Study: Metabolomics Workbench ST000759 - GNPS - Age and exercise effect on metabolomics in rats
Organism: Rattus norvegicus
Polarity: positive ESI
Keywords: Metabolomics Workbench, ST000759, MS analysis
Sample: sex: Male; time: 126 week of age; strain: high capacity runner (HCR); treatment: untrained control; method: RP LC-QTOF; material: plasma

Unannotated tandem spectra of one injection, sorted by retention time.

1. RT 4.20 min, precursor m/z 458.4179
         m/e    abundance
     88.1127        100.0
    173.0438          5.8
    174.0432          7.2
    285.1657         11.3
    286.1712          7.4
    397.2899          5.6
    398.2981         83.7
    423.3681         15.3
    441.3229          8.9
    458.4178         87.8

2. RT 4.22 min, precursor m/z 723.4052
         m/e    abundance
     59.0631          4.7
    133.0844          1.9
    219.1747          2.0
    309.2752          6.2
    310.2779          2.5
    641.2828          1.7
    663.1352          1.8
    663.2515          1.6
    663.3660          1.6
    723.4000        100.0

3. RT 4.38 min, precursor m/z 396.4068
         m/e    abundance
     59.0629        100.0
     88.1132          2.1
    338.3399          3.7
    351.3434          4.4

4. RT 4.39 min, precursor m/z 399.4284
         m/e    abundance
     88.1128        100.0
    199.0724         11.8
    299.1606         20.9
    304.3054          2.7
    312.3268          3.3
    322.3211          3.5
    338.9648          5.0
    339.3445         30.4
    382.3618          2.6
    399.4293         35.7

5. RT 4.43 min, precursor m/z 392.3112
         m/e    abundance
     57.0731          2.3
     71.0872          3.5
    113.1326          2.4
    149.0232        100.0
    150.0264         49.8
    167.0332         12.5
    168.0368          6.5
    262.1516          2.1
    279.1580          3.7
    280.1626          7.2

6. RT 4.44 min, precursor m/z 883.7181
         m/e    abundance
    117.0907          3.5
    175.1309          4.9
    233.1720          6.4
    291.2167          6.1
    349.2614          4.1
    599.4345         96.3
    779.6589          5.6
    866.6866         30.9
    883.7170        100.0

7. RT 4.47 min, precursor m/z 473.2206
         m/e    abundance
    147.0201          8.0
    147.1170          3.6
    165.0309          3.8
    210.9904          3.0
    229.0013          3.4
    305.0284          3.4
    361.0931          8.5
    413.2652         26.8
    417.1573        100.0
    473.2194         59.3

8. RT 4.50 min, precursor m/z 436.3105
         m/e    abundance
    113.1308          2.6
    149.0229         60.3
    167.0324          9.4
    261.1486          2.8
    279.1571          8.0
    374.2713         11.7
    376.2885        100.0
    391.2836         66.5
    419.1611          9.9
    419.3163          4.4

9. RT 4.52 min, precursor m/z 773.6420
         m/e    abundance
    184.0734          8.8
    219.1763          2.8
    376.2886         11.0
    391.2793          4.9
    435.4066         11.4
    436.3094        100.0
    436.4055         11.5
    653.3638          2.2
    756.4869          3.0
    773.6434         68.7

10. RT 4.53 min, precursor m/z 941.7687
         m/e    abundance
    117.0910          2.2
    175.1320          6.2
    233.1735          4.6
    291.2172          4.0
    349.2578          3.0
    407.2991          2.3
    465.3405          2.3
    657.4769         91.5
    924.7356         29.3
    941.7606        100.0

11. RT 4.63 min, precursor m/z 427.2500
         m/e    abundance
     88.1152          8.8
    102.1323          1.3
    164.9865         14.4
    178.9999         26.9
    194.9952          1.3
    225.1223          1.4
    247.0632         10.0
    261.0843          3.1
    367.1006          4.8
    427.2515        100.0

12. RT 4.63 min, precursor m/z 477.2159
         m/e    abundance
    215.1431         10.2
    223.0518         15.7
    243.1729          4.0
    271.2057         17.0
    279.1140         25.7
    305.0334         15.5
    335.1772         52.6
    361.0971         36.1
    417.1603        100.0
    477.2168          6.2
